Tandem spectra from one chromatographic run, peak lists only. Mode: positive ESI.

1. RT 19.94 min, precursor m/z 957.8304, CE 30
```text
- picco 109.1007: 59
- picco 121.1010: 36
- picco 127.1638: 35
- picco 175.1483: 37
- picco 288.2423: 42
- picco 617.5499: 59
- picco 618.5587: 100
- picco 625.5175: 55
- picco 640.5284: 73
```

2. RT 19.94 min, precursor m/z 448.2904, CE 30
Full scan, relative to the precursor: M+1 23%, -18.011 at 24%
```text
- picco 64.6801: 6
- picco 88.1118: 100
- picco 102.1278: 23
- picco 198.6216: 7
- picco 277.8710: 8
```

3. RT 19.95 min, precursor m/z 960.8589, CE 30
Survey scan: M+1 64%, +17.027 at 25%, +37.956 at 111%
```text
- picco 102.1277: 100
- picco 118.6388: 23
- picco 174.6069: 25
- picco 295.9564: 22
```

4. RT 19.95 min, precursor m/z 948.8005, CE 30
```text
- picco 102.1275: 100
- picco 109.1002: 20
- picco 192.8717: 19
- picco 611.5045: 21
- picco 644.4737: 23
```

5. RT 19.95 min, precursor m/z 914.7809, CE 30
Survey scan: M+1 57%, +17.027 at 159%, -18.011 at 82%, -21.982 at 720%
```text
- picco 184.0732: 100
- picco 577.5170: 18
- picco 601.5057: 10
- picco 637.8682: 8
```

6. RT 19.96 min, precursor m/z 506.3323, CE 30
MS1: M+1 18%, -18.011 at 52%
```text
- picco 88.1120: 100
- picco 102.1275: 23
- picco 116.1427: 7
- picco 147.8078: 8
```

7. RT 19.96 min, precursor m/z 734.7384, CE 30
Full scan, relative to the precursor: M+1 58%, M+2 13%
```text
- picco 88.1119: 100
- picco 89.1152: 2
```

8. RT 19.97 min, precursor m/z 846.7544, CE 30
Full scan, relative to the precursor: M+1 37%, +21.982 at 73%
```text
- picco 102.1279: 93
- picco 184.0735: 98
- picco 561.4937: 100
- picco 589.5172: 100
```

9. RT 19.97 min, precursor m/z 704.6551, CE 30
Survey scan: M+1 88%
```text
- picco 93.8523: 81
- picco 140.2192: 90
- picco 274.6584: 100
- picco 289.0366: 97
```

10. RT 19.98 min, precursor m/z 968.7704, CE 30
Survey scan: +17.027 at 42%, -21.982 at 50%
```text
- picco 117.0700: 69
- picco 119.0857: 66
- picco 121.1015: 58
- picco 131.0859: 76
- picco 378.1248: 59
- picco 628.5389: 46
- picco 628.6692: 45
- picco 647.5115: 45
- picco 649.5307: 100
```

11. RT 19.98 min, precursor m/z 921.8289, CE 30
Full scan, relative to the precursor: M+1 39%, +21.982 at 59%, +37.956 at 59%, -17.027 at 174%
```text
- picco 125.8137: 88
- picco 445.9641: 91
- picco 590.1075: 100
- picco 681.9205: 99
```

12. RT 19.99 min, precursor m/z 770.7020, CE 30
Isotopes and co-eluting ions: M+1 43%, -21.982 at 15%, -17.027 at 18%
```text
- picco 88.1122: 91
- picco 93.9023: 75
- picco 139.1066: 83
- picco 335.0260: 90
- picco 480.4083: 100
- picco 502.3912: 97
```

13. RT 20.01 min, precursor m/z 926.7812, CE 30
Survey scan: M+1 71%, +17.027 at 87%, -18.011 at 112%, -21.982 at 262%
```text
- picco 102.1279: 42
- picco 109.1011: 30
- picco 119.1567: 31
- picco 325.2750: 36
- picco 587.4993: 82
- picco 589.5156: 100
```

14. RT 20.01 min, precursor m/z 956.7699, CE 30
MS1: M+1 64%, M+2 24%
```text
- picco 191.3161: 90
- picco 444.6770: 96
- picco 766.4706: 90
- picco 891.1275: 100
```

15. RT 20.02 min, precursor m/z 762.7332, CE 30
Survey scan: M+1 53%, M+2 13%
```text
- picco 88.1120: 100
```

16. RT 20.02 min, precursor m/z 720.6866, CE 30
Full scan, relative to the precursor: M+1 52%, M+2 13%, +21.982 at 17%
```text
- picco 88.1121: 100
- picco 263.5959: 86
- picco 437.0112: 86
```

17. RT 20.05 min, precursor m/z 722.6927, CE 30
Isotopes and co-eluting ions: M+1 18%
```text
- picco 83.1081: 50
- picco 88.1120: 100
- picco 102.1278: 92
- picco 129.9295: 57
- picco 250.8864: 59
- picco 580.1304: 56
- picco 704.8505: 64
```

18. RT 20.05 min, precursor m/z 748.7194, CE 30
```text
- picco 88.1120: 6
- picco 102.1275: 100
- picco 588.9927: 2
```

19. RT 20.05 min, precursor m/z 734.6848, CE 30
```text
- picco 88.1120: 100
```

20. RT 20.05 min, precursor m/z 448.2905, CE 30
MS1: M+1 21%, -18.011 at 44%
```text
- picco 65.0994: 6
- picco 71.5046: 7
- picco 74.0965: 9
- picco 88.1118: 100
- picco 102.1278: 19
- picco 179.5782: 6
- picco 197.5068: 6
```

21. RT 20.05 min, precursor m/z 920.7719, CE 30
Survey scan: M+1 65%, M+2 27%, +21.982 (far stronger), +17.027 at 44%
```text
- picco 109.1012: 64
- picco 119.0859: 52
- picco 121.1016: 79
- picco 123.1166: 50
- picco 149.1327: 76
- picco 589.5242: 100
- picco 590.5366: 44
- picco 603.5383: 84
- picco 622.4880: 55
- picco 776.4451: 45
```

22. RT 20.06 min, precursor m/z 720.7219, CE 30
```text
- picco 87.4811: 86
- picco 88.1116: 100
- picco 474.2400: 89
```

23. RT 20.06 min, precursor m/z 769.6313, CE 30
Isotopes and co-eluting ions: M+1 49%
```text
- picco 126.1134: 68
- picco 250.2547: 93
- picco 335.2024: 74
- picco 758.5339: 68
- picco 769.6411: 100
```

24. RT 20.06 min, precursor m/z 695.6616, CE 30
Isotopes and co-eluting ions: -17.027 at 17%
```text
- picco 83.0855: 58
- picco 85.1005: 46
- picco 88.1119: 81
- picco 97.1010: 100
- picco 111.1172: 72
- picco 214.9499: 55
- picco 241.9310: 47
```

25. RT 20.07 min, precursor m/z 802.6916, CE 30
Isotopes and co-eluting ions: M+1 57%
```text
- picco 95.0854: 100
- picco 97.1009: 52
- picco 109.1014: 87
- picco 121.1011: 98
- picco 135.1171: 80
- picco 508.4470: 72
- picco 509.4506: 64
- picco 518.4267: 52
- picco 519.4387: 92
- picco 547.4685: 85
```

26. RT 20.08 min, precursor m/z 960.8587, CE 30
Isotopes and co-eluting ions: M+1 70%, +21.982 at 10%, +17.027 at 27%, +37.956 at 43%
```text
- picco 102.1277: 100
- picco 197.9516: 47
- picco 534.5742: 48
- picco 538.5340: 50
```

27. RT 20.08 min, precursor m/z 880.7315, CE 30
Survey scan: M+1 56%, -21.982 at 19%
```text
- picco 95.0856: 72
- picco 109.1011: 82
- picco 119.0854: 83
- picco 239.0960: 69
- picco 564.5076: 100
- picco 565.5134: 72
- picco 593.5336: 77
```

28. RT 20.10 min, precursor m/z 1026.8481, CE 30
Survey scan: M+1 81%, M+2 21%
```text
- picco 141.0553: 42
- picco 343.2671: 51
- picco 362.2908: 46
- picco 618.5491: 87
- picco 619.5607: 100
- picco 660.8813: 52
- picco 734.0652: 46
```

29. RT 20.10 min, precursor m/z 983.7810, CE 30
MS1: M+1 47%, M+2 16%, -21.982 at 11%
```text
- picco 113.1803: 89
- picco 129.5432: 100
- picco 148.7552: 81
- picco 202.9344: 86
- picco 284.3023: 77
```

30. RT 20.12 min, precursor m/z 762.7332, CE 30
```text
- picco 88.1119: 4
- picco 102.1276: 100
```

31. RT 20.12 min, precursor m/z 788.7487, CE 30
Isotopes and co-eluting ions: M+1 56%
```text
- picco 83.9935: 3
- picco 88.1119: 100
- picco 102.1274: 4
- picco 184.0741: 10
- picco 247.1575: 3
- picco 311.0307: 3
```

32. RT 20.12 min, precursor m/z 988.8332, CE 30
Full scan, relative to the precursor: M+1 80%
```text
- picco 103.1042: 100
- picco 134.7229: 84
- picco 185.1814: 93
- picco 829.4009: 99
```

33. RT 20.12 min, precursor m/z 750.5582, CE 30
```text
- picco 88.1120: 100
- picco 89.1152: 11
- picco 102.1273: 3
```

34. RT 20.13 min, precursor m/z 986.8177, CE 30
```text
- picco 190.2934: 93
- picco 317.5098: 91
- picco 441.2413: 100
- picco 676.4962: 93
```

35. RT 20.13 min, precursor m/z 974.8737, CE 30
```text
- picco 102.1275: 100
- picco 106.4078: 41
- picco 147.5223: 49
- picco 167.5387: 47
- picco 177.0469: 46
```

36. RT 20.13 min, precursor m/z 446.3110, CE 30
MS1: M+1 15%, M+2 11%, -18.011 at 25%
```text
- picco 78.1335: 7
- picco 79.2073: 7
- picco 88.1119: 100
- picco 102.1272: 48
- picco 108.5792: 8
- picco 213.6536: 8
```

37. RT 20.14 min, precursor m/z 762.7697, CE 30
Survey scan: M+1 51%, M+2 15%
```text
- picco 102.1275: 100
```

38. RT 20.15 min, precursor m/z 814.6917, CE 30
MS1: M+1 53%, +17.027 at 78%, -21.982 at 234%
```text
- picco 95.0856: 60
- picco 97.1008: 50
- picco 121.1014: 78
- picco 135.1171: 48
- picco 184.0740: 35
- picco 325.2800: 35
- picco 529.4250: 39
- picco 547.4722: 100
- picco 549.4857: 60
- picco 557.4584: 74
```

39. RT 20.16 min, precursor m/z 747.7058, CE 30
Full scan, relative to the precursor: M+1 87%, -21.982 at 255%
```text
- picco 88.1119: 100
```

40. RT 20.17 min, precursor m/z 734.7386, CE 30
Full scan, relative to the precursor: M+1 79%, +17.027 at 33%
```text
- picco 88.1119: 100
- picco 96.8621: 56
- picco 102.1279: 77
- picco 133.8429: 56
- picco 577.8058: 61
```

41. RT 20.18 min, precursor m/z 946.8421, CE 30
```text
- picco 105.0691: 44
- picco 107.0855: 40
- picco 109.1013: 59
- picco 135.1166: 52
- picco 605.4360: 36
- picco 612.5818: 39
- picco 615.5349: 100
- picco 629.5507: 60
- picco 631.5714: 57
- picco 652.1064: 36
```

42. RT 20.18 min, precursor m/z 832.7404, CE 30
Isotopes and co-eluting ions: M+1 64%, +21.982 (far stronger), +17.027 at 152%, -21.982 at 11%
```text
- picco 168.5397: 63
- picco 184.0743: 100
- picco 235.9896: 54
- picco 335.7233: 63
```

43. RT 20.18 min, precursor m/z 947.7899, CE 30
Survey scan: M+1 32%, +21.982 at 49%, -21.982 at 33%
```text
- picco 102.1276: 100
- picco 212.7769: 43
- picco 242.7528: 47
- picco 481.2466: 49
- picco 603.5387: 58
```

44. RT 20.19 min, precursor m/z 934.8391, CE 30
```text
- picco 102.1276: 67
- picco 103.9688: 48
- picco 109.1007: 92
- picco 119.0851: 45
- picco 127.8721: 45
- picco 315.1801: 47
- picco 603.5345: 80
- picco 613.5031: 69
- picco 617.5521: 100
- picco 633.4944: 66
```

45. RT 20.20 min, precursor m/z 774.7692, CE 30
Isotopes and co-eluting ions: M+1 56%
```text
- picco 88.1119: 100
- picco 184.0730: 2
```

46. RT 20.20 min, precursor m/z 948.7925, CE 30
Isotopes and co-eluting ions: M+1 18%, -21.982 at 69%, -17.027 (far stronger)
```text
- picco 102.1278: 100
- picco 109.1012: 86
- picco 124.0278: 56
- picco 135.1179: 66
- picco 380.3807: 56
- picco 571.2246: 64
- picco 588.6089: 69
- picco 605.5457: 70
- picco 698.5009: 61
```

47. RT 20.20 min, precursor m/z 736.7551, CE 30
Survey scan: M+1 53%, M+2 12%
```text
- picco 88.1120: 35
- picco 102.1277: 100
- picco 262.1778: 10
- picco 301.9301: 9
```

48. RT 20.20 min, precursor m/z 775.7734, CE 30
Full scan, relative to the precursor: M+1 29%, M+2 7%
```text
- picco 88.1120: 100
- picco 89.1152: 7
- picco 184.0736: 3
- picco 491.4086: 3
```

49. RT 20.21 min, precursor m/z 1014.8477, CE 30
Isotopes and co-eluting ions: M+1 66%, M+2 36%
```text
- picco 153.8054: 32
- picco 208.8059: 32
- picco 299.3280: 39
- picco 605.5531: 42
- picco 606.5582: 100
- picco 607.5591: 55
- picco 630.6772: 27
```

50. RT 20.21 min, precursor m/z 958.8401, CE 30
```text
- picco 121.1012: 94
- picco 349.8025: 95
- picco 375.8558: 100
- picco 606.1921: 94
- picco 918.6030: 100
```

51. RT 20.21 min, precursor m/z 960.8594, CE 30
```text
- picco 102.1274: 100
- picco 122.2254: 54
- picco 123.6291: 74
- picco 163.5631: 52
- picco 364.2836: 61
```

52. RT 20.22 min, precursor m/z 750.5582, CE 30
```text
- picco 88.1120: 100
```

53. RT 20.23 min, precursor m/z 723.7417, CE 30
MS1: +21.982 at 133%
```text
- picco 82.9743: 16
- picco 88.1120: 100
- picco 109.8618: 17
- picco 171.9845: 18
- picco 625.5229: 18
```

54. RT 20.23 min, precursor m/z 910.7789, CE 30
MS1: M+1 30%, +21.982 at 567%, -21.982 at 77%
```text
- picco 185.6594: 84
- picco 286.6702: 96
- picco 412.9206: 100
- picco 534.0007: 89
```

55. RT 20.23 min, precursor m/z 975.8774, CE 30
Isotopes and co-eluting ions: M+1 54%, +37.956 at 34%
```text
- picco 101.7303: 20
- picco 102.1273: 100
```

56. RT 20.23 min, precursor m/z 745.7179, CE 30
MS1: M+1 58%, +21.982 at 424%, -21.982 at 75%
```text
- picco 89.0600: 100
- picco 121.1010: 41
- picco 133.0860: 53
- picco 289.7112: 38
```

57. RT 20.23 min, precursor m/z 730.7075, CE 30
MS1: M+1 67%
```text
- picco 82.2926: 60
- picco 88.1123: 100
- picco 304.3913: 65
- picco 339.2892: 78
```

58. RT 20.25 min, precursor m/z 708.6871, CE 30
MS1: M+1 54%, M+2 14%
```text
- picco 88.1121: 100
- picco 97.1010: 57
- picco 102.0730: 50
- picco 102.1281: 93
- picco 268.2784: 49
- picco 296.0891: 54
- picco 551.3297: 69
```

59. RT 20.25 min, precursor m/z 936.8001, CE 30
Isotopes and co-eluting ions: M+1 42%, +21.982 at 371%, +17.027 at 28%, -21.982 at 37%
```text
- picco 109.1011: 100
- picco 482.8700: 58
- picco 634.4933: 91
- picco 930.1090: 68
```

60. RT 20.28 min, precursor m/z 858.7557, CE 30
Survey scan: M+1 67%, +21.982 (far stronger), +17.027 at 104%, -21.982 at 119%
```text
- picco 95.0854: 100
- picco 109.1006: 93
- picco 250.2527: 49
```

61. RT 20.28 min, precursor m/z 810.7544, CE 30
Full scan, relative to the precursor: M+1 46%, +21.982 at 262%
```text
- picco 88.1119: 100
- picco 130.2874: 7
- picco 130.6634: 7
```

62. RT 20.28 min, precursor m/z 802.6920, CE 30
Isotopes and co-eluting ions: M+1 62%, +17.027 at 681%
```text
- picco 88.1121: 88
- picco 95.0855: 52
- picco 102.1279: 50
- picco 109.1012: 48
- picco 162.0738: 43
- picco 184.0737: 100
- picco 248.7774: 40
- picco 380.7538: 45
- picco 517.4321: 69
- picco 575.4993: 68
```

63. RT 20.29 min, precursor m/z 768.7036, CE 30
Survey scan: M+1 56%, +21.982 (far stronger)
```text
- picco 81.0697: 77
- picco 95.0858: 92
- picco 467.4075: 61
- picco 509.4475: 83
- picco 510.4466: 100
- picco 713.4341: 71
```

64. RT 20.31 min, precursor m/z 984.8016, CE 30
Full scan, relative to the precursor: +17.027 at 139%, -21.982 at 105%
```text
- picco 921.0305: 100
- picco 966.6489: 97
```

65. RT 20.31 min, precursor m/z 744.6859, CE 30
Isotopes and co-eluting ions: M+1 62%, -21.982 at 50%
```text
- picco 79.1811: 42
- picco 83.2295: 50
- picco 108.8375: 43
- picco 128.4623: 42
- picco 161.8957: 58
- picco 305.2465: 100
```

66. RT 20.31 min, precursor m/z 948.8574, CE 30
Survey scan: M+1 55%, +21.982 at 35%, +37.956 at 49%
```text
- picco 102.1274: 100
- picco 109.1014: 60
- picco 181.9967: 50
- picco 530.9129: 55
- picco 566.2569: 53
- picco 603.5295: 67
- picco 616.5430: 83
- picco 617.5528: 78
- picco 633.5869: 54
- picco 682.0261: 52
```

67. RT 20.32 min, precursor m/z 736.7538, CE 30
```text
- picco 84.8144: 4
- picco 88.1120: 100
- picco 142.7882: 5
- picco 152.6337: 5
- picco 204.3430: 4
- picco 225.3522: 5
- picco 337.6643: 4
```

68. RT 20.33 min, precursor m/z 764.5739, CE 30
```text
- picco 88.1119: 10
- picco 102.1275: 100
```

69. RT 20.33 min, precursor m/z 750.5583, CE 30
```text
- picco 88.1119: 100
- picco 102.1276: 5
```

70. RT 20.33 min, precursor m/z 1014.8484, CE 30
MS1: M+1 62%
```text
- picco 154.6436: 92
- picco 247.4729: 100
- picco 274.0232: 94
- picco 332.9669: 97
- picco 454.0795: 98
```

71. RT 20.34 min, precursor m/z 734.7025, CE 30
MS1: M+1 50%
```text
- picco 83.2036: 42
- picco 88.1118: 100
- picco 91.6288: 48
- picco 291.6325: 47
- picco 314.8098: 43
- picco 687.1661: 48
```

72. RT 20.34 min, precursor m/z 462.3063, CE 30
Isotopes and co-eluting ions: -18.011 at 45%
```text
- picco 51.1666: 10
- picco 84.5934: 9
- picco 88.1120: 100
- picco 102.1274: 56
- picco 145.6073: 9
- picco 437.6514: 9
```

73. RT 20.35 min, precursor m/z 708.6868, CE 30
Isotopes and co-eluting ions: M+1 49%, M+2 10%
```text
- picco 87.8905: 52
- picco 88.1121: 100
- picco 102.1275: 78
- picco 157.8035: 57
- picco 425.7426: 55
- picco 441.1198: 54
- picco 495.2673: 68
- picco 551.3308: 70
- picco 690.7114: 80
```

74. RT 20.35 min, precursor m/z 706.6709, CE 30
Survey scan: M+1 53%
```text
- picco 83.0854: 91
- picco 97.1013: 100
- picco 111.1166: 92
- picco 218.2668: 39
- picco 263.2372: 75
- picco 618.1321: 38
- picco 667.8400: 40
- picco 674.4980: 43
```

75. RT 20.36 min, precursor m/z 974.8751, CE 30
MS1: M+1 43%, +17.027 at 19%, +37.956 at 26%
```text
- picco 102.1281: 100
- picco 126.3705: 42
- picco 277.7663: 46
- picco 849.4125: 55
```

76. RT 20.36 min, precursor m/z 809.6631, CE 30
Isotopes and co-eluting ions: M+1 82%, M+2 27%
```text
- picco 89.9637: 5
- picco 184.0743: 6
- picco 476.0281: 4
- picco 569.4611: 5
- picco 809.6646: 100
```

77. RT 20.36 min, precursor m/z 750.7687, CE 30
```text
- picco 88.1119: 100
- picco 89.1155: 2
- picco 102.1273: 7
```

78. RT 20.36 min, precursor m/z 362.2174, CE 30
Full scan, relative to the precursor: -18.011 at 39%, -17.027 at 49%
```text
- picco 61.3984: 35
- picco 74.0964: 47
- picco 88.1121: 100
- picco 324.0081: 36
```

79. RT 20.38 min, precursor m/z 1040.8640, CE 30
```text
- picco 161.6983: 88
- picco 202.1594: 90
- picco 523.4727: 100
```

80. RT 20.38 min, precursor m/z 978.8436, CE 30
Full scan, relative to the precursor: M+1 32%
```text
- picco 102.1275: 100
- picco 153.9472: 11
- picco 295.3695: 11
- picco 302.2848: 12
- picco 387.3801: 12
- picco 422.0145: 12
- picco 943.9901: 14
```

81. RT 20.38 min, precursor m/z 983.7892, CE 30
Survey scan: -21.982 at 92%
```text
- picco 109.1017: 98
- picco 127.0778: 88
- picco 226.0723: 100
- picco 321.9294: 97
```

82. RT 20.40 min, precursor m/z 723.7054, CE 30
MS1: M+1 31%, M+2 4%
```text
- picco 120.9449: 96
- picco 146.0276: 90
- picco 213.9700: 92
- picco 287.9219: 100
- picco 299.3138: 87
- picco 336.3008: 97
```

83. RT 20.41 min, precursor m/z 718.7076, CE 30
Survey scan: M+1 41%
```text
- picco 95.0853: 100
- picco 102.1269: 78
- picco 125.0977: 61
- picco 133.0864: 62
- picco 155.8927: 75
- picco 307.0643: 65
- picco 576.5059: 71
```

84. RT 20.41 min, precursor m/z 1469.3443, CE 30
```text
- picco 397.9559: 74
- picco 453.0326: 100
- picco 490.3942: 82
- picco 546.1613: 81
```

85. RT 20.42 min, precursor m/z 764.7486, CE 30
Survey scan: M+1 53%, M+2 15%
```text
- picco 88.1119: 100
- picco 89.1152: 3
- picco 102.1275: 11
```

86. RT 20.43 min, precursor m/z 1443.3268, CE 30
```text
- picco 273.5670: 76
- picco 375.9688: 100
- picco 398.6846: 84
```

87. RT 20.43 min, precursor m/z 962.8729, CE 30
```text
- picco 102.1274: 100
- picco 215.1360: 53
- picco 289.3411: 54
- picco 312.9233: 59
```

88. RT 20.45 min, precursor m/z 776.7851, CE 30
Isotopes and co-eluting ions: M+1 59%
```text
- picco 102.1275: 100
```

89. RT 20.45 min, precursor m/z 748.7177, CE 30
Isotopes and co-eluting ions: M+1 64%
```text
- picco 88.1123: 100
- picco 95.9378: 50
- picco 171.9637: 42
- picco 179.0995: 54
- picco 478.1847: 57
- picco 620.2231: 47
```

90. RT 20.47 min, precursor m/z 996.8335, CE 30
```text
- picco 109.1010: 16
- picco 121.1019: 17
- picco 135.1172: 13
- picco 158.8290: 13
- picco 307.2993: 39
- picco 310.3106: 100
- picco 488.2582: 11
- picco 560.5867: 14
- picco 589.5617: 16
- picco 658.5587: 21
```

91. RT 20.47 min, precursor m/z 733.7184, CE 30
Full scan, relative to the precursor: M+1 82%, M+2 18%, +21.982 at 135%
```text
- picco 89.0591: 84
- picco 464.8595: 73
- picco 533.3688: 94
- picco 612.0554: 93
- picco 723.7588: 100
```

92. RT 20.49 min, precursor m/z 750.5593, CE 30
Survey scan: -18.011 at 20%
```text
- picco 88.1119: 100
- picco 102.1280: 4
- picco 122.2028: 2
- picco 166.7635: 3
- picco 541.6345: 3
```

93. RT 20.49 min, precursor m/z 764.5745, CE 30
```text
- picco 88.1119: 71
- picco 89.1155: 3
- picco 102.1275: 100
- picco 439.6291: 2
```

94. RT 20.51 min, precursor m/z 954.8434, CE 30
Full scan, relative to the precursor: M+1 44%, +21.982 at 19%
```text
- picco 102.1276: 100
- picco 103.1312: 11
- picco 133.9488: 6
- picco 835.6853: 6
```

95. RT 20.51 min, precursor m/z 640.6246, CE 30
```text
- picco 88.1122: 100
- picco 97.1008: 63
- picco 102.1277: 64
- picco 111.1168: 61
- picco 345.8507: 66
```

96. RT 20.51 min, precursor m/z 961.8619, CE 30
```text
- picco 107.0853: 65
- picco 109.1013: 58
- picco 117.0700: 100
- picco 119.0854: 64
- picco 121.1014: 62
- picco 133.1007: 61
- picco 135.1175: 56
- picco 640.5382: 69
- picco 641.5357: 92
- picco 642.5468: 61
```

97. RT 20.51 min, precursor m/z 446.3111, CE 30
```text
- picco 63.1831: 12
- picco 69.7821: 15
- picco 78.8265: 14
- picco 88.1118: 100
- picco 102.1275: 65
- picco 152.0719: 18
```

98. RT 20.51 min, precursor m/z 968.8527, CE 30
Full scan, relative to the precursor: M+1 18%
```text
- picco 102.1275: 100
- picco 103.1312: 19
- picco 143.8344: 3
- picco 679.0594: 4
- picco 760.8004: 4
- picco 887.2758: 4
```

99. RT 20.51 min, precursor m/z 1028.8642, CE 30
```text
- picco 158.2060: 69
- picco 547.4422: 100
```

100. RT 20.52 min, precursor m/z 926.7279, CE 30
```text
- picco 213.9916: 34
- picco 404.8022: 32
- picco 617.5524: 51
- picco 914.1115: 33
- picco 926.7286: 100
```

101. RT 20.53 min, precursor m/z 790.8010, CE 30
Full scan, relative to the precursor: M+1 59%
```text
- picco 88.1123: 4
- picco 102.1276: 100
- picco 184.0734: 2
```

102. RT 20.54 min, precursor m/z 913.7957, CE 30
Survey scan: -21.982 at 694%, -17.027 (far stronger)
```text
- picco 101.5254: 76
- picco 105.5672: 79
- picco 191.7678: 83
- picco 270.4461: 100
- picco 587.4841: 79
```

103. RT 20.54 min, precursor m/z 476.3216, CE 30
```text
- picco 52.3942: 19
- picco 55.3231: 17
- picco 88.1119: 100
- picco 93.1580: 20
- picco 102.1278: 73
- picco 109.2354: 18
- picco 115.5052: 16
- picco 196.3317: 19
- picco 359.2533: 16
```

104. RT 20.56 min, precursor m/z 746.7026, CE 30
```text
- picco 88.1120: 100
- picco 135.0275: 77
- picco 284.1647: 81
- picco 692.8568: 81
```

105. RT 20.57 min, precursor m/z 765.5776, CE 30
```text
- picco 88.1118: 33
- picco 102.1275: 100
- picco 103.1311: 13
- picco 287.3538: 3
```

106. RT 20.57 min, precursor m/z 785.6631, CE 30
```text
- picco 184.0744: 47
- picco 338.2668: 21
- picco 478.0537: 22
- picco 507.6194: 22
- picco 697.1497: 23
- picco 785.6653: 100
```

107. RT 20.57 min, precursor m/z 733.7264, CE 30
```text
- picco 128.6950: 85
- picco 144.7418: 93
- picco 420.7034: 83
- picco 580.4644: 84
- picco 634.6005: 100
```

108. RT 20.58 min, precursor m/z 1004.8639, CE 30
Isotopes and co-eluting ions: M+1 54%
```text
- picco 831.3266: 100
```

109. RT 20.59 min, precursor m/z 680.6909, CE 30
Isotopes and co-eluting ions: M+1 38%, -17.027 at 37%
```text
- picco 80.0197: 70
- picco 83.0858: 94
- picco 95.0852: 100
- picco 97.1010: 96
- picco 102.1281: 92
- picco 401.8478: 70
- picco 495.2697: 80
- picco 507.7155: 72
- picco 647.4958: 80
- picco 658.5732: 83
```

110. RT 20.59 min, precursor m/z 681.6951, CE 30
```text
- picco 75.0511: 73
- picco 83.0856: 90
- picco 95.0856: 100
- picco 102.1271: 95
- picco 111.1164: 74
- picco 146.9253: 67
- picco 154.9259: 64
- picco 294.0299: 64
- picco 352.9290: 61
- picco 431.0777: 68
```

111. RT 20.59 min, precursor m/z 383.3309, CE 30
```text
- picco 72.8864: 19
- picco 102.1272: 21
- picco 112.0927: 16
- picco 357.0974: 19
- picco 383.3289: 100
```

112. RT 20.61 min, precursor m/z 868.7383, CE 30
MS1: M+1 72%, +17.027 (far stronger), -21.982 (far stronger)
```text
- picco 95.0854: 48
- picco 97.1008: 33
- picco 109.1015: 47
- picco 119.0856: 30
- picco 121.1019: 30
- picco 123.1166: 29
- picco 549.4879: 59
- picco 583.4705: 51
- picco 603.5380: 61
- picco 868.7476: 100
```

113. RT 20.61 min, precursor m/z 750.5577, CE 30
```text
- picco 88.1119: 100
- picco 102.1276: 9
- picco 381.4246: 3
- picco 575.8080: 4
```

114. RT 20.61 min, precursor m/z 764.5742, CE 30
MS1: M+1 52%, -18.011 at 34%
```text
- picco 88.1120: 7
- picco 102.1275: 100
- picco 128.0371: 2
- picco 176.9730: 3
```

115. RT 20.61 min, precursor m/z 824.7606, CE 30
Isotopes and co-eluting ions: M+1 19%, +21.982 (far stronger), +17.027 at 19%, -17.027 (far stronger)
```text
- picco 88.1120: 65
- picco 150.9648: 43
- picco 157.9161: 39
- picco 193.2427: 32
- picco 254.1115: 35
- picco 319.0171: 33
- picco 526.4791: 36
- picco 563.4980: 51
- picco 564.4985: 100
- picco 565.4990: 37
```

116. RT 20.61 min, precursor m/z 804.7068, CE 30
```text
- picco 88.1116: 48
- picco 94.0565: 42
- picco 102.1278: 51
- picco 184.0729: 52
- picco 519.4443: 63
- picco 547.4744: 91
- picco 575.5076: 100
- picco 653.4623: 48
```

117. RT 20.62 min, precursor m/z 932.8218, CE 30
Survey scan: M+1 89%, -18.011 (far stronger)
```text
- picco 102.1276: 94
- picco 105.0695: 45
- picco 107.0850: 33
- picco 109.1015: 32
- picco 121.1008: 46
- picco 147.1174: 37
- picco 613.5269: 33
- picco 617.5513: 100
- picco 619.5328: 82
- picco 633.5486: 49
```

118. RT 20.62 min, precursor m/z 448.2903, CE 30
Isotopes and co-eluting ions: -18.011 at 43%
```text
- picco 77.4989: 13
- picco 81.1111: 16
- picco 88.1121: 100
- picco 102.1277: 35
- picco 140.3867: 13
- picco 145.6750: 15
```

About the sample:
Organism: Caenorhabditis elegans
Acquired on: Thermo Orbitrap ID-X Tribrid
Method: positive mode lipidomics, C18
Time: day 1 adult
Medium: NGM plates with OP50, 51 mM NaCl
Genotype: wild type
Material: whole worms (day 1 adults)
Sample: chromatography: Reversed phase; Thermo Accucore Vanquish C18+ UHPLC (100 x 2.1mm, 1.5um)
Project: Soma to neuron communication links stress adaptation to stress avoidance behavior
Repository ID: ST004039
